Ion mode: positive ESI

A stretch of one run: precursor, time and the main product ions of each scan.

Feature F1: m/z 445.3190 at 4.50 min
dominant: 79.056, 91.057, 93.074, 95.089, 105.073, 107.089, 119.091, 129.075, 131.088, 133.101, 143.091, 145.106, 157.105, 159.121, 167.093, 169.108, 171.122, 181.108, 183.123, 192.142, 197.134, 209.138

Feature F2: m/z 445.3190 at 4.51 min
dominant: 91.056, 93.074, 95.091, 105.073, 107.090, 117.071, 119.089, 128.067, 129.072, 131.091, 133.105, 143.090, 145.104, 155.089, 157.106, 171.122, 181.107, 183.122, 192.141, 195.124, 209.139, 221.140

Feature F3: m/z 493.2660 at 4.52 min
minor: 117.075, 266.253, 268.273
intermediate: 91.060, 95.095, 143.090, 217.124, 363.206
dominant: 407.229, 408.236

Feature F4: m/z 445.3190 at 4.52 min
dominant: 91.059, 93.074, 95.091, 105.074, 107.088, 117.067, 119.087, 129.075, 131.089, 133.105, 141.074, 143.091, 145.105, 155.089, 157.103, 169.106, 171.123, 181.106, 183.121, 207.123, 209.138, 235.153

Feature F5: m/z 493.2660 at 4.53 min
minor: 119.088, 129.072, 241.091, 266.260, 291.235, 409.234
intermediate: 81.070, 91.057, 112.083, 117.072, 131.088, 140.109, 192.144, 195.125, 243.104, 259.100, 320.999, 363.202, 364.210, 408.236
dominant: 407.229

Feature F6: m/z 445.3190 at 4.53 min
dominant: 91.058, 93.072, 105.074, 107.088, 117.073, 119.089, 129.072, 131.089, 133.105, 143.091, 145.106, 155.087, 157.105, 169.103, 171.120, 181.104, 182.113, 183.124, 185.136, 192.146, 197.136, 209.139

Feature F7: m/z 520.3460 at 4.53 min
minor: 91.058, 459.323
intermediate: 71.094, 85.100, 96.091, 105.072, 138.998, 139.101, 149.065, 157.104, 194.044, 208.135, 269.157, 308.127, 323.170, 378.276, 391.786, 408.268, 477.341
dominant: 137.074, 138.099, 520.347

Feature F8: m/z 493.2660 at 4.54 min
intermediate: 91.059, 105.072, 121.093, 124.082, 127.056, 140.110, 145.105, 154.088, 167.089, 169.110, 213.096, 215.131, 242.161, 248.250, 266.257, 268.273, 284.270, 287.066, 289.228, 388.064, 408.238
dominant: 407.227

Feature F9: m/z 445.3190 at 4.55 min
dominant: 91.058, 93.074, 105.074, 119.090, 121.104, 129.073, 131.090, 133.105, 141.075, 143.090, 145.106, 155.090, 157.105, 159.122, 169.108, 171.121, 183.126, 185.140, 195.121, 197.138, 209.137, 235.156

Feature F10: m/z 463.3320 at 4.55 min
dominant: 79.059, 91.057, 93.073, 95.088, 105.075, 107.088, 119.090, 121.104, 129.075, 131.089, 133.105, 143.091, 145.108, 157.107, 159.117, 169.106, 171.124, 181.105, 183.120, 185.137, 197.144, 235.152

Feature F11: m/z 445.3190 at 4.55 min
dominant: 81.074, 91.057, 93.073, 95.087, 105.074, 107.089, 119.090, 131.091, 133.105, 143.090, 145.106, 155.088, 157.105, 159.120, 169.110, 181.106, 183.121, 195.122, 197.137, 207.120, 209.142, 235.152

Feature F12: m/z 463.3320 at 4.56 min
dominant: 81.073, 91.058, 93.074, 95.090, 105.074, 119.090, 129.074, 131.088, 133.107, 145.106, 155.092, 157.105, 159.124, 171.121, 183.121, 185.136, 195.125, 197.136, 209.136, 210.144, 211.151, 213.171

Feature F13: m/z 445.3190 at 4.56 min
dominant: 91.058, 93.074, 95.090, 105.074, 117.073, 119.089, 129.073, 131.089, 133.106, 143.090, 145.106, 157.106, 169.107, 181.106, 183.124, 185.139, 192.144, 195.123, 197.139, 207.120, 211.153, 223.153

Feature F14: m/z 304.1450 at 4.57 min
intermediate: 87.028, 128.063, 141.075, 154.078, 165.076, 167.073, 171.155, 178.086, 182.097, 184.114, 195.107, 196.117, 197.126, 207.880, 209.145, 210.137
dominant: 133.036, 156.086, 157.091, 170.101, 171.109, 172.116

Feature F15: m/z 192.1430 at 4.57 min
intermediate: 77.042, 79.061, 80.058, 91.057, 92.053, 94.068, 107.052, 107.075, 117.065, 118.070, 119.076, 121.093, 122.100, 132.085, 135.106, 148.115, 149.124, 151.056, 165.081
dominant: 106.069, 120.085, 134.101

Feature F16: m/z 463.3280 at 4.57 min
dominant: 91.056, 93.077, 95.089, 105.074, 107.088, 109.104, 117.073, 119.090, 131.088, 143.089, 145.104, 147.119, 155.092, 157.106, 159.120, 169.104, 171.123, 181.104, 183.119, 185.135, 199.153, 211.151

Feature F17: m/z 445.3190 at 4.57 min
dominant: 81.071, 91.058, 93.073, 95.089, 105.073, 107.091, 117.073, 119.090, 121.107, 128.066, 131.089, 133.106, 143.091, 145.105, 147.122, 157.104, 183.122, 185.137, 192.143, 195.122, 197.138, 209.137

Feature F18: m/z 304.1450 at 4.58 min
minor: 119.090
intermediate: 87.028, 91.061, 128.065, 129.075, 135.031, 142.081, 148.117, 155.080, 156.086, 167.085, 169.096, 194.103, 196.119, 207.884, 210.131, 222.133
dominant: 133.037, 157.093, 170.102, 171.107, 172.117

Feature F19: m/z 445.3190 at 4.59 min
dominant: 91.057, 93.074, 95.092, 105.074, 107.089, 117.074, 119.090, 121.103, 131.089, 133.107, 143.090, 145.105, 155.091, 169.107, 171.121, 172.123, 183.124, 197.142, 199.150, 209.138, 223.153, 247.151

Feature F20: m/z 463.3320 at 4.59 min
dominant: 91.058, 93.074, 95.090, 105.074, 119.090, 129.074, 131.091, 133.105, 135.124, 141.074, 143.091, 145.105, 147.119, 155.091, 156.097, 157.108, 159.121, 169.106, 171.124, 183.120, 185.134, 197.138

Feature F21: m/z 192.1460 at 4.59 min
minor: 107.040, 146.104
intermediate: 77.043, 91.060, 92.062, 107.054, 107.076, 108.085, 118.069, 122.100, 135.106, 148.115, 149.122, 151.057, 152.067, 158.104, 165.072, 178.080
dominant: 106.069, 120.085, 121.089, 134.101

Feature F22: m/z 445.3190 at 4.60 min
dominant: 91.057, 93.072, 95.089, 105.074, 107.089, 117.074, 119.088, 129.073, 131.090, 135.120, 143.088, 145.107, 147.120, 155.089, 157.105, 159.124, 169.104, 171.124, 181.104, 183.124, 197.136, 209.138

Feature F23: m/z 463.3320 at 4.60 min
dominant: 79.057, 91.058, 93.072, 95.090, 105.075, 107.091, 119.090, 133.109, 143.089, 145.105, 157.106, 159.122, 167.090, 169.106, 171.122, 183.123, 185.135, 195.123, 197.138, 199.153, 209.133, 223.154

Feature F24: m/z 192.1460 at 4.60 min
intermediate: 78.988, 79.057, 91.057, 94.067, 105.068, 107.050, 107.074, 108.084, 118.067, 119.077, 122.098, 132.084, 133.093, 135.105, 148.114, 149.124, 159.110, 165.074
dominant: 106.069, 120.085, 121.092, 134.101

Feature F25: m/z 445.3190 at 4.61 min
dominant: 91.059, 93.074, 95.088, 105.074, 107.089, 119.088, 121.105, 131.090, 143.090, 145.107, 147.121, 155.089, 157.106, 159.119, 169.104, 171.124, 181.107, 183.121, 185.137, 195.122, 197.138, 221.140

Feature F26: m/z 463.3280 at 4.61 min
dominant: 91.058, 93.073, 95.088, 105.074, 107.091, 119.090, 129.071, 131.091, 133.105, 143.090, 145.104, 147.120, 157.107, 159.120, 169.103, 171.120, 182.110, 183.123, 185.138, 195.122, 197.135, 209.139

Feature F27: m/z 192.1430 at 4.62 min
intermediate: 91.058, 93.068, 94.070, 105.072, 107.054, 108.085, 115.057, 117.076, 118.068, 119.076, 122.100, 133.094, 148.116, 149.124, 158.105, 159.109, 178.083
dominant: 106.068, 107.076, 120.084, 121.092, 134.100

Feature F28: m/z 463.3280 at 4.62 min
dominant: 91.058, 93.072, 105.074, 107.088, 109.106, 119.090, 121.069, 131.090, 133.104, 143.090, 145.105, 146.108, 147.123, 155.089, 157.104, 159.121, 169.101, 181.106, 183.121, 195.119, 197.141, 223.148

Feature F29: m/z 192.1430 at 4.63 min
intermediate: 79.057, 91.059, 94.069, 105.071, 107.052, 110.956, 118.070, 119.076, 121.087, 121.091, 121.099, 132.086, 135.107, 148.111, 158.101, 165.073, 178.091
dominant: 106.071, 107.079, 120.084, 122.101, 134.101

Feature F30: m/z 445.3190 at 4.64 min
dominant: 91.058, 93.074, 95.087, 105.074, 107.091, 109.106, 117.073, 119.090, 129.072, 131.089, 133.106, 143.090, 145.104, 147.122, 157.108, 159.119, 169.109, 171.120, 183.123, 185.141, 197.136, 237.169

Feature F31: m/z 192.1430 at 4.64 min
minor: 94.071
intermediate: 72.942, 78.988, 102.039, 106.071, 107.053, 118.065, 119.076, 130.071, 135.047, 135.107, 148.121, 149.127, 151.059, 158.102, 165.074, 174.143, 189.075
dominant: 107.075, 120.086, 121.093, 134.101

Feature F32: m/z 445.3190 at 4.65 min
dominant: 81.072, 91.058, 93.075, 95.089, 105.074, 107.089, 119.090, 129.074, 131.090, 133.105, 143.090, 145.104, 157.104, 159.122, 169.105, 171.122, 185.136, 192.145, 195.119, 197.139, 209.137, 223.156

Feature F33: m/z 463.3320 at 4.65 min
dominant: 79.058, 91.059, 93.073, 95.089, 105.073, 107.090, 117.074, 119.088, 128.066, 131.089, 133.105, 143.090, 145.106, 146.110, 155.092, 157.107, 159.123, 169.106, 183.120, 185.140, 209.138, 211.152

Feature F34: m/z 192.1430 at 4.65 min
intermediate: 78.989, 79.057, 91.055, 94.069, 107.073, 107.081, 115.057, 116.056, 118.070, 122.101, 132.082, 135.106, 159.110, 163.055, 165.076, 189.076
dominant: 106.070, 107.054, 120.084, 121.089, 134.101, 148.116

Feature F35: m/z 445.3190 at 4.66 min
dominant: 91.057, 93.073, 95.091, 105.074, 107.089, 117.074, 119.089, 131.090, 133.105, 143.090, 145.106, 155.088, 157.105, 159.123, 169.106, 171.123, 183.123, 192.143, 195.122, 197.135, 221.141, 445.317

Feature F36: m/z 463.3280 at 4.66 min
dominant: 79.058, 91.057, 93.073, 95.089, 105.073, 107.091, 117.074, 119.089, 128.067, 129.074, 131.088, 133.108, 143.090, 145.106, 157.108, 169.104, 171.120, 181.108, 183.122, 185.140, 197.138, 223.157

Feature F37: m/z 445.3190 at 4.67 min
dominant: 77.044, 91.058, 93.074, 95.088, 105.073, 107.090, 119.088, 121.105, 129.074, 131.090, 133.104, 141.075, 143.089, 145.107, 147.122, 155.089, 157.107, 169.106, 183.121, 192.144, 195.123, 197.135

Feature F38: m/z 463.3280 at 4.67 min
dominant: 91.057, 93.074, 105.074, 107.092, 109.106, 119.091, 121.105, 129.073, 131.090, 133.104, 143.089, 145.104, 159.120, 169.107, 171.125, 173.137, 183.124, 185.136, 195.117, 197.140, 209.138, 211.154

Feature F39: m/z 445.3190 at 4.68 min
dominant: 91.057, 93.074, 105.074, 107.088, 119.090, 129.074, 131.089, 133.104, 142.078, 143.088, 144.092, 145.107, 155.088, 157.106, 159.121, 169.104, 170.110, 173.136, 183.120, 185.138, 209.139, 251.185

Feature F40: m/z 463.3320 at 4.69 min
dominant: 79.057, 91.059, 93.073, 95.089, 105.073, 107.089, 117.074, 119.088, 121.107, 131.088, 133.106, 143.091, 145.106, 155.088, 157.104, 159.123, 169.107, 171.123, 183.122, 195.120, 197.139, 279.222

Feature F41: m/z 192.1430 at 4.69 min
intermediate: 72.940, 78.988, 104.055, 105.075, 107.080, 117.075, 122.100, 132.081, 135.051, 135.102, 148.118, 152.064, 165.079, 180.092
dominant: 91.058, 106.068, 107.054, 118.067, 120.083, 121.093, 134.102, 151.057

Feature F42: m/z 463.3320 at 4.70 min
dominant: 79.055, 91.059, 93.076, 95.089, 105.073, 107.088, 113.063, 119.089, 131.091, 133.106, 143.089, 145.107, 157.107, 159.122, 171.124, 173.135, 174.135, 181.103, 183.121, 185.138, 195.122, 209.137

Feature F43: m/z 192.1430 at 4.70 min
intermediate: 77.042, 79.057, 91.059, 107.053, 107.077, 108.089, 121.091, 122.099, 132.084, 145.091, 151.058, 164.111, 165.071, 165.081, 178.085, 189.074, 190.083
dominant: 106.070, 118.070, 120.086, 134.099, 148.118

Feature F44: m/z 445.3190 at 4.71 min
dominant: 81.073, 91.059, 93.073, 95.088, 105.072, 107.090, 117.074, 119.090, 131.089, 133.105, 143.090, 145.106, 155.090, 157.106, 159.124, 169.106, 171.123, 181.109, 183.122, 192.144, 197.139, 237.172

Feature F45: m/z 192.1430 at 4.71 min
intermediate: 78.989, 81.073, 91.062, 92.055, 93.069, 107.053, 108.084, 119.077, 121.094, 122.097, 130.071, 135.103, 148.118, 158.102, 166.080, 180.096
dominant: 77.043, 106.068, 107.077, 115.060, 120.085, 134.101

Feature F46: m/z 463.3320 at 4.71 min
dominant: 81.074, 91.058, 93.074, 95.091, 105.075, 107.091, 119.091, 129.071, 131.090, 145.106, 147.124, 155.089, 159.119, 169.105, 171.123, 181.106, 183.124, 185.137, 195.122, 197.137, 199.157, 209.145

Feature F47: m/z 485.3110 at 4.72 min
intermediate: 85.034, 86.101, 95.055, 110.104, 121.104, 132.102, 191.189, 193.954, 197.135, 225.094, 226.214, 227.221, 243.134, 255.248, 260.171, 297.111, 307.298, 308.272, 427.779
dominant: 84.049, 102.059, 107.091

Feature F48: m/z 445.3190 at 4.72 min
dominant: 91.057, 93.073, 95.090, 105.074, 117.075, 119.091, 121.105, 129.075, 131.091, 133.104, 143.090, 145.107, 155.091, 157.105, 169.107, 171.122, 181.106, 195.122, 197.136, 209.141, 211.155, 223.153

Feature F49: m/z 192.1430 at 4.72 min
intermediate: 78.989, 95.070, 105.074, 106.067, 107.053, 107.075, 108.082, 115.058, 117.058, 119.079, 133.089, 144.089, 150.048, 151.062, 158.102, 165.071
dominant: 77.042, 91.058, 120.086, 121.095, 134.101, 148.115

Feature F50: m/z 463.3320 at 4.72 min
dominant: 91.057, 93.073, 95.089, 105.073, 107.088, 117.076, 119.090, 131.091, 133.106, 143.091, 145.106, 147.123, 157.106, 169.106, 173.132, 181.106, 183.120, 184.127, 185.139, 197.138, 199.155, 224.159

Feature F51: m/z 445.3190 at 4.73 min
dominant: 91.059, 93.071, 105.073, 107.088, 117.073, 119.089, 131.091, 133.105, 143.090, 145.105, 147.121, 155.089, 157.104, 159.125, 169.107, 181.108, 183.121, 185.133, 192.141, 195.122, 197.137, 207.121

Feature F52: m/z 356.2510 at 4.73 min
intermediate: 84.049, 91.059, 103.058, 107.075, 121.069, 122.105, 123.045, 134.101, 144.087, 145.094, 146.099, 161.122, 176.147, 187.126, 209.877, 306.160
dominant: 107.053, 158.101, 159.107, 160.112, 174.132, 175.129

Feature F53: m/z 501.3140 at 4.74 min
minor: 95.089, 116.071, 121.090, 136.027, 140.116, 192.132, 200.156, 202.090, 206.150, 225.147, 231.122, 258.151, 282.106, 352.276, 430.289, 466.062
intermediate: 174.131, 213.148, 230.251, 279.819, 419.361
dominant: 501.319

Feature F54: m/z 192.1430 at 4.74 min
intermediate: 78.986, 79.061, 91.058, 93.057, 103.055, 107.054, 107.076, 107.091, 108.058, 108.077, 118.069, 122.100, 135.048, 135.101, 165.075, 178.088, 189.075
dominant: 106.070, 120.085, 121.091, 134.102, 148.117

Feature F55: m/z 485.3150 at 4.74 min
minor: 112.075, 142.127
intermediate: 85.031, 86.101, 93.076, 98.100, 132.110, 141.074, 169.107, 191.179, 197.139, 209.195, 226.223, 243.146
dominant: 84.048, 102.059

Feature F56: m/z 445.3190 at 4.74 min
dominant: 81.074, 91.058, 93.073, 95.090, 105.073, 107.090, 117.074, 119.090, 129.074, 131.090, 143.089, 145.104, 155.091, 157.107, 159.121, 169.106, 171.121, 183.123, 192.147, 195.123, 197.138, 209.138

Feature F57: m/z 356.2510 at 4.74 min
intermediate: 91.057, 96.084, 103.058, 107.077, 120.083, 121.069, 134.101, 144.084, 145.099, 146.063, 146.097, 160.076, 161.113, 176.146, 189.145, 190.130
dominant: 107.055, 158.101, 159.108, 160.113, 174.134, 175.131

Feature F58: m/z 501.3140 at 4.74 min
minor: 93.077, 109.073, 121.068, 143.090, 164.114, 175.126, 200.123, 221.168, 238.098, 256.233, 257.140, 260.156, 260.237, 279.028, 281.091, 293.154, 333.242, 400.042
intermediate: 91.055, 204.141, 263.127
dominant: 501.314

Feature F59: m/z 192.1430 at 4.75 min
intermediate: 77.043, 78.988, 93.054, 105.069, 107.075, 107.091, 108.083, 117.074, 118.072, 119.076, 121.091, 122.093, 135.106, 136.119, 148.117, 149.129, 158.104, 165.078, 176.062
dominant: 106.068, 120.085, 134.101

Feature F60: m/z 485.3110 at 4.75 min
minor: 180.067, 269.137
intermediate: 86.102, 132.106, 157.102, 191.177, 192.144, 197.133, 216.142, 226.223
dominant: 84.048, 102.059

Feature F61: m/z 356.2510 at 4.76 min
intermediate: 77.042, 91.059, 95.053, 107.089, 108.056, 108.083, 119.052, 121.069, 130.066, 132.084, 134.100, 144.086, 145.094, 146.102, 160.111, 175.130, 176.152, 187.116
dominant: 107.054, 158.101, 159.111, 174.132

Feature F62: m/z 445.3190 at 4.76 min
dominant: 91.058, 93.073, 105.072, 107.088, 119.089, 131.089, 133.106, 143.092, 145.105, 155.091, 157.108, 159.121, 169.104, 181.106, 183.121, 185.137, 192.143, 195.124, 197.139, 199.153, 209.140, 237.169

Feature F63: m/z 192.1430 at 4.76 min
intermediate: 70.964, 91.059, 107.052, 108.082, 115.061, 117.070, 119.079, 135.101, 144.088, 149.117, 151.063, 152.070, 165.077, 178.079
dominant: 105.075, 106.069, 107.076, 120.086, 121.092, 122.100, 134.100, 148.117
